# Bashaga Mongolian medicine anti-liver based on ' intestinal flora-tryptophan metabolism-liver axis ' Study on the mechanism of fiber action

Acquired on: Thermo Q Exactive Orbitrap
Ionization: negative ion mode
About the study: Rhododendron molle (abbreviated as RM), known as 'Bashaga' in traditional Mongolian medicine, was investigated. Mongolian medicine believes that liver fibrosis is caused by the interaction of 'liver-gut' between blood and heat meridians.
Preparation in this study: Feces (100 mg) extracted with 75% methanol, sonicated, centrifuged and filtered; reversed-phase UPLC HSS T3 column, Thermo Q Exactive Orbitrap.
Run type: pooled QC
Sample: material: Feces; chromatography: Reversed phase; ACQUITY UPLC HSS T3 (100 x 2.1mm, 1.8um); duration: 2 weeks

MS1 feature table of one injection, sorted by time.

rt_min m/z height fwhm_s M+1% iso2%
7.65 523.364 7.2e4 57 - -
7.65 199.886 6.5e4 104 - -
7.65 244.897 6.2e4 17 - -
7.65 493.353 5.6e4 15 - -
7.65 234.855 5.0e4 17 - -
7.65 189.931 4.6e4 48 - -
7.65 431.317 4.5e4 19 - -
7.65 603.426 3.9e4 9 - -
7.65 631.309 3.8e4 11 - -
7.65 163.003 3.8e4 72 - -
7.65 129.018 2.5e4 65 - -
7.65 492.340 2.3e4 28 - -
7.68 222.829 5.0e5 57 - -
7.68 162.838 3.5e5 57 - -
7.68 193.815 2.9e5 54 - -
7.68 132.867 2.7e5 83 - -
7.68 634.333 2.2e5 9 - -
7.68 243.196 1.9e5 9 - -
7.68 506.324 1.8e5 9 - -
7.68 271.228 1.6e5 9 - -
7.68 335.259 1.6e5 9 - -
7.68 556.317 1.6e5 9 - -
7.68 503.338 1.5e5 11 - -
7.68 638.276 1.5e5 6 - -
7.68 226.824 1.3e5 57 - -
7.68 437.312 1.3e5 9 - -
7.68 557.273 1.3e5 15 - -
7.68 712.275 1.2e5 9 - -
7.68 666.270 1.0e5 6 - -
7.68 489.358 7.9e4 15 - -
7.68 445.332 5.2e4 22 - -
7.68 381.265 5.1e4 11 - -
7.68 229.916 5.1e4 37 - -
7.68 362.784 3.9e4 35 - -
7.68 651.322 3.9e4 6 - -
7.68 249.892 3.8e4 48 - -
7.68 130.040 3.0e4 37 - -
7.68 207.102 2.7e4 11 - -
7.72 526.351 2.4e5 9 - -
7.72 337.238 1.1e5 13 - -
7.72 419.280 9.6e4 17 - -
7.72 293.249 8.0e4 9 - -
7.72 180.830 5.3e4 33 - -
7.72 607.330 4.5e4 9 - -
7.72 154.868 4.0e4 13 - -
7.72 126.880 3.6e4 33 - -
7.72 279.767 3.6e4 43 - -
7.72 169.833 3.2e4 33 - -
7.72 528.308 3.1e4 22 - -
7.72 160.934 3.1e4 17 - -
7.72 245.903 3.0e4 26 - -
7.75 561.327 3.8e5 9 - -
7.75 493.302 2.2e5 11 26 -
7.75 524.335 1.5e5 9 - -
7.75 361.238 8.8e4 15 - -
7.75 246.895 4.1e4 20 - -
7.79 373.238 2.5e5 9 27 -
7.79 405.301 1.8e5 15 - -
7.79 247.170 9.4e4 9 - -
7.79 463.343 8.0e4 15 - -
7.79 454.054 7.2e4 13 - -
7.79 456.051 5.8e4 9 - -
7.79 259.878 4.6e4 35 - -
7.79 393.138 4.3e4 9 - -
7.79 541.320 2.8e4 11 - -
7.79 232.931 2.3e4 15 - -
7.83 471.348 3.3e5 9 - -
7.83 265.217 1.0e5 24 - -
7.83 343.229 6.3e4 22 - -
7.83 599.320 5.9e4 17 - -
7.83 293.741 3.6e4 56 - -
7.83 301.727 2.7e4 15 - -
7.83 121.943 2.5e4 17 - -
7.83 489.322 2.4e4 20 - -
7.86 455.242 4.7e5 13 25 -
7.86 453.301 4.1e5 6 - -
7.86 534.281 1.2e5 11 - -
7.86 551.271 9.4e4 19 - -
7.86 655.478 4.6e4 41 - -
7.86 395.781 2.3e4 15 - -
7.90 375.254 4.3e5 9 23 -
7.90 465.156 2.4e5 11 26 -
7.90 449.127 2.3e5 11 - -
7.90 414.158 2.0e5 11 - -
7.90 497.093 1.6e5 13 - -
7.90 566.219 1.5e5 11 - -
7.90 464.315 1.5e5 6 34 -
7.90 395.173 1.4e5 11 - -
7.90 429.301 1.3e5 9 - -
7.90 426.102 1.1e5 11 - -
7.90 479.155 9.6e4 15 - -
7.90 177.844 8.1e4 28 - -
7.90 513.253 7.8e4 9 - -
7.90 451.125 7.3e4 13 - -
7.90 481.150 5.9e4 6 - -
7.90 533.069 5.8e4 13 - -
7.90 541.103 5.8e4 9 - -
7.90 457.295 5.3e4 13 - -
7.90 120.897 4.6e4 9 - -
7.90 348.859 4.2e4 30 - -
7.90 420.113 4.1e4 17 - -
7.93 458.085 4.2e5 11 22 85
7.93 543.098 3.5e5 13 26 17
7.93 380.166 2.8e5 11 19 -
7.93 442.166 2.6e5 11 26 -
7.93 416.143 2.0e5 11 27 -
7.93 440.150 2.0e5 11 - -
7.93 432.137 1.8e5 13 25 48
7.93 473.327 1.7e5 9 - -
7.93 560.089 1.7e5 9 - -
7.93 438.171 1.5e5 11 - -
7.93 482.146 1.3e5 11 - -
7.93 335.221 1.2e5 6 - -
7.93 577.078 1.2e5 11 - -
7.93 462.079 1.1e5 11 - -
7.93 459.156 1.1e5 9 - -
7.93 485.327 1.1e5 11 - -
7.93 433.218 9.5e4 11 - -
7.93 504.309 8.7e4 9 - -
7.93 518.250 7.7e4 9 - -
7.93 396.160 7.6e4 9 - -
7.93 445.174 7.4e4 17 - -
7.93 550.060 6.9e4 11 - -
7.93 179.841 6.4e4 41 - -
7.93 498.291 5.6e4 17 - -
7.93 352.171 5.6e4 9 - -
7.93 565.080 5.1e4 11 - -
7.93 511.309 4.9e4 13 - -
7.93 519.333 3.4e4 17 - -
7.97 293.212 3.9e5 11 21 -
7.97 596.193 8.9e4 9 - -
7.97 499.268 6.2e4 11 - -
7.97 481.259 4.3e4 24 - -
7.97 168.931 3.6e4 28 - -
8.01 567.353 3.9e5 11 33 -
8.01 601.411 2.2e5 9 - -
8.01 461.364 5.4e4 15 - -
8.01 551.395 4.8e4 80 - -
8.01 544.265 4.4e4 9 - -
8.01 467.279 3.3e4 13 - -
8.04 604.195 2.9e5 7 - -
8.04 606.191 2.8e5 7 33 -
8.04 568.218 2.4e5 7 - -
8.04 521.294 1.6e5 11 21 -
8.04 451.343 1.5e5 13 31 -
8.04 570.214 1.5e5 9 - -
8.04 595.238 1.3e5 9 - -
8.04 499.364 1.0e5 9 - -
8.04 356.047 5.9e4 13 - -
8.04 209.833 4.7e4 85 - -
8.04 709.400 4.2e4 20 - -
8.04 265.148 4.2e4 13 - -
8.04 145.941 3.8e4 46 - -
8.04 247.898 2.8e4 54 - -
8.08 475.327 3.4e5 9 - -
8.08 554.346 3.4e5 9 - -
8.08 295.736 2.7e5 28 15 -
8.08 247.892 1.5e5 76 - -
8.08 299.730 1.5e5 37 - -
8.08 176.836 1.3e5 52 - -
8.08 470.312 1.3e5 11 - -
8.08 592.362 1.2e5 9 - -
8.08 329.215 1.1e5 17 - -
8.08 362.875 1.0e5 208 - -
8.08 601.299 7.5e4 9 - -
8.08 363.221 6.5e4 13 - -
8.08 453.322 6.0e4 11 - -
8.08 298.733 5.5e4 26 - -
8.08 340.855 4.0e4 24 - -
8.08 248.922 4.0e4 82 - -
8.08 159.859 4.0e4 22 - -
8.08 390.870 2.5e4 24 - -
8.08 489.824 2.5e4 13 - -
8.08 227.934 2.3e4 61 - -
8.08 245.904 2.3e4 28 - -
8.11 595.289 4.3e5 11 35 -
8.11 674.336 1.5e5 11 34 -
8.11 483.312 1.5e5 7 - -
8.11 337.239 1.2e5 11 - -
8.11 497.290 9.2e4 28 - -
8.11 505.353 8.0e4 54 - -
8.11 683.385 6.5e4 7 - -
8.11 598.300 5.4e4 9 - -
8.11 246.864 4.6e4 41 - -
8.11 515.060 4.5e4 11 - -
8.11 528.306 3.9e4 17 - -
8.11 420.841 3.7e4 39 - -
8.11 494.789 3.3e4 22 - -
8.15 610.338 2.2e5 9 36 -
8.15 106.040 1.2e5 13 - -
8.15 552.367 1.1e5 9 - -
8.15 627.328 8.5e4 11 - -
8.15 123.901 7.9e4 91 - -
8.15 492.772 4.1e4 20 - -
8.15 275.906 3.9e4 37 - -
8.15 159.878 2.7e4 41 - -
8.15 343.893 2.6e4 24 - -
8.15 484.790 2.5e4 22 - -
8.19 243.196 2.6e5 13 - -
8.19 441.268 3.5e4 15 - -
8.19 495.299 3.0e4 9 - -
8.19 244.884 2.9e4 13 - -
8.19 326.847 2.8e4 7 - -
8.19 261.851 2.8e4 13 - -
8.19 113.023 2.8e4 28 - -
8.19 292.869 2.6e4 33 - -
8.19 196.906 2.5e4 13 - -
8.19 235.844 2.3e4 35 - -
8.19 637.432 2.3e4 20 - -
8.22 100.932 3.1e5 52 - -
8.22 361.275 2.0e5 11 - -
8.22 207.836 1.5e5 69 - -
8.22 533.258 1.4e5 9 - -
8.22 215.868 1.0e5 30 - -
8.22 232.858 6.5e4 74 - -
8.22 389.270 5.5e4 24 - -
8.22 447.312 3.5e4 43 - -
8.22 966.576 3.2e4 11 - -
8.22 409.296 2.8e4 13 - -
8.22 229.874 2.5e4 15 - -
8.22 119.906 2.4e4 20 - -
8.26 297.733 3.1e5 28 - -
8.26 116.920 2.9e5 52 - -
8.26 625.468 1.8e5 30 40 17
8.26 205.839 1.5e5 113 - -
8.26 441.158 1.3e5 9 - -
8.26 525.322 1.0e5 15 - -
8.26 605.406 8.0e4 6 - -
8.26 252.916 6.6e4 26 - -
8.26 405.301 6.6e4 13 - -
8.26 524.308 6.5e4 11 - -
8.26 472.833 6.0e4 39 - -
8.26 526.385 5.2e4 9 - -
8.26 290.854 4.9e4 35 - -
8.26 163.896 3.4e4 26 - -
8.26 461.312 3.2e4 11 - -
8.26 431.280 2.7e4 15 - -
8.30 349.275 4.2e5 6 - -
8.30 295.228 2.6e5 11 - -
8.30 545.333 2.0e5 9 - -
8.30 450.268 1.9e5 9 - -
8.30 456.069 1.8e5 9 - -
8.30 395.153 1.3e5 9 - -
8.30 458.066 1.3e5 9 - -
8.30 383.280 1.0e5 9 - -
8.30 471.348 8.5e4 11 - -
8.30 217.865 7.5e4 46 - -
8.30 535.309 6.1e4 13 - -
8.30 161.849 5.1e4 46 - -
8.30 529.352 2.8e4 20 - -
8.33 450.299 3.3e5 9 27 -
8.33 477.195 3.3e5 7 - -
8.33 445.257 1.8e5 7 - -
8.33 527.302 1.3e5 26 - -
8.33 491.322 1.2e5 9 - -
8.33 453.323 6.9e4 9 - -
8.33 481.313 6.8e4 9 - -
8.33 455.317 3.9e4 19 - -
8.33 343.230 3.7e4 20 - -
8.33 461.364 3.6e4 13 - -
8.33 305.176 3.6e4 22 - -
8.33 128.877 2.7e4 15 - -
8.37 265.181 2.8e5 11 - -
8.37 554.318 2.4e5 9 36 -
8.37 647.362 1.9e5 13 36 -
8.37 146.922 1.5e5 89 - -
8.37 433.296 1.4e5 9 - -
8.37 440.265 1.3e5 9 - -
8.37 469.257 1.1e5 22 23 -
8.37 499.310 3.9e4 9 - -
8.37 471.312 2.8e4 20 - -
8.40 339.254 4.4e5 11 24 -
8.40 299.095 3.9e5 9 - -
8.40 431.317 2.7e5 11 23 -
8.40 318.069 1.6e5 9 - -
8.40 739.411 1.6e5 9 - -
8.40 225.897 7.0e4 30 - -
8.40 499.268 3.9e4 9 - -
8.40 407.280 3.7e4 24 - -
8.40 465.787 3.1e4 69 - -
8.40 189.850 2.4e4 35 - -
8.40 495.278 2.3e4 22 - -
8.40 129.018 2.3e4 17 - -
8.44 257.212 2.6e5 9 - -
8.44 127.869 7.7e4 39 - -
8.44 221.842 7.0e4 35 - -
8.44 242.887 6.9e4 28 - -
8.44 553.316 6.2e4 9 - -
8.44 259.878 5.4e4 28 - -
8.44 371.244 4.8e4 7 - -
8.44 305.861 2.9e4 22 - -
8.48 395.153 2.3e5 11 - -
8.48 477.359 2.1e5 9 38 -
8.48 456.069 1.6e5 9 - -
8.48 458.066 1.5e5 9 - -
8.48 580.334 1.3e5 11 - -
8.48 496.375 7.9e4 6 - -
8.48 424.156 6.2e4 6 - -
8.48 539.172 3.9e4 9 - -
8.48 410.252 3.8e4 17 - -
8.51 507.317 4.0e5 9 25 -
8.51 150.888 2.3e5 9 - -
8.51 271.228 1.3e5 9 - -
8.51 463.379 9.1e4 17 41 -
8.51 524.224 8.1e4 9 - -
8.51 159.886 7.0e4 78 - -
8.51 138.889 6.1e4 9 - -
8.51 120.896 5.3e4 17 - -
8.51 353.215 4.7e4 15 - -
8.51 429.301 4.2e4 9 - -
8.51 509.384 3.9e4 11 - -
8.51 473.363 3.2e4 11 - -
8.51 525.289 3.0e4 17 - -
8.51 599.395 2.9e4 9 - -
8.55 536.132 3.6e5 9 - -
8.55 375.290 3.5e5 9 - -
8.55 538.129 3.5e5 9 - -
8.55 367.246 3.0e5 9 - -
8.55 494.190 1.6e5 9 - -
8.55 504.218 8.7e4 9 - -
8.55 621.436 7.9e4 32 36 -
8.55 571.289 7.6e4 11 - -
8.55 347.259 7.4e4 11 - -
8.55 331.231 6.0e4 24 - -
8.55 427.124 5.7e4 6 - -
8.55 356.047 5.6e4 50 - -
8.55 411.185 4.3e4 11 - -
8.55 513.289 4.2e4 11 - -
8.55 435.311 4.2e4 13 - -
8.55 394.891 4.0e4 35 - -
8.55 323.259 3.3e4 11 - -
8.55 541.319 3.2e4 17 - -
8.55 480.287 2.9e4 13 - -
8.58 295.228 3.5e5 11 21 -
8.58 545.333 2.3e5 9 - -
8.58 459.312 1.8e5 13 - -
8.58 568.362 1.5e5 7 - -
8.58 601.411 1.0e5 11 - -
8.58 557.315 5.9e4 13 - -
8.58 624.455 5.5e4 35 - -
8.58 463.343 4.8e4 15 - -
8.58 326.903 4.4e4 43 - -
8.58 481.353 4.0e4 17 - -
8.62 543.369 2.2e5 9 - -
8.62 459.348 1.1e5 9 - -
8.62 551.343 8.7e4 9 - -
8.62 463.290 3.7e4 9 - -
8.62 174.863 2.4e4 37 - -
8.66 100.932 4.7e5 26 - -
8.66 250.145 2.4e5 13 - -
8.66 580.234 2.3e5 9 - -
8.66 548.297 1.9e5 9 - -
8.66 387.290 6.7e4 9 - -
8.66 475.307 3.6e4 28 - -
8.69 479.338 2.3e5 19 28 -
8.69 461.327 2.2e5 11 - -
8.69 451.143 1.9e5 15 34 -
8.69 553.315 1.0e5 9 - -
8.69 562.104 7.7e4 19 - -
8.69 461.172 7.7e4 15 - -
8.69 501.320 6.1e4 19 - -
8.69 489.358 5.1e4 15 - -
8.69 442.189 4.9e4 6 - -
8.69 170.870 4.7e4 19 - -
8.69 613.100 3.8e4 15 - -
8.73 418.158 4.9e5 11 29 37
8.73 382.182 4.6e5 13 27 -
8.73 434.153 3.7e5 11 - -
8.73 580.333 3.6e5 11 25 -
8.73 467.172 3.1e5 13 - -
8.73 447.190 3.1e5 11 - -
8.73 442.166 3.0e5 13 22 -
8.73 435.234 2.8e5 11 - -
8.73 545.114 2.8e5 11 32 27
8.73 415.179 2.6e5 6 - -
8.73 499.109 2.6e5 11 37 -
8.73 440.187 2.6e5 15 - -
8.73 464.094 2.6e5 13 - -
8.73 134.896 2.6e5 13 - -
8.73 475.215 2.4e5 6 - -
8.73 451.328 2.4e5 9 - -
8.73 471.348 2.3e5 11 - -
8.73 398.176 2.2e5 13 - -
8.73 491.337 1.9e5 9 - -
8.73 451.179 1.9e5 9 - -
8.73 354.188 1.7e5 15 - -
8.73 177.844 1.2e5 11 - -
8.73 179.841 1.2e5 11 - -
8.73 416.174 1.2e5 13 - -
8.73 436.149 1.2e5 15 - -
8.73 428.117 1.2e5 11 - -
8.73 403.179 9.9e4 15 - -
8.73 458.105 7.9e4 6 - -
8.73 422.128 3.8e4 19 - -
8.73 270.778 2.3e4 28 - -
8.76 118.898 4.5e5 9 - -
8.76 114.933 3.4e5 56 - -
8.76 481.170 3.3e5 15 - -
8.76 444.181 3.2e5 11 20 -
8.76 578.247 2.0e5 9 - -
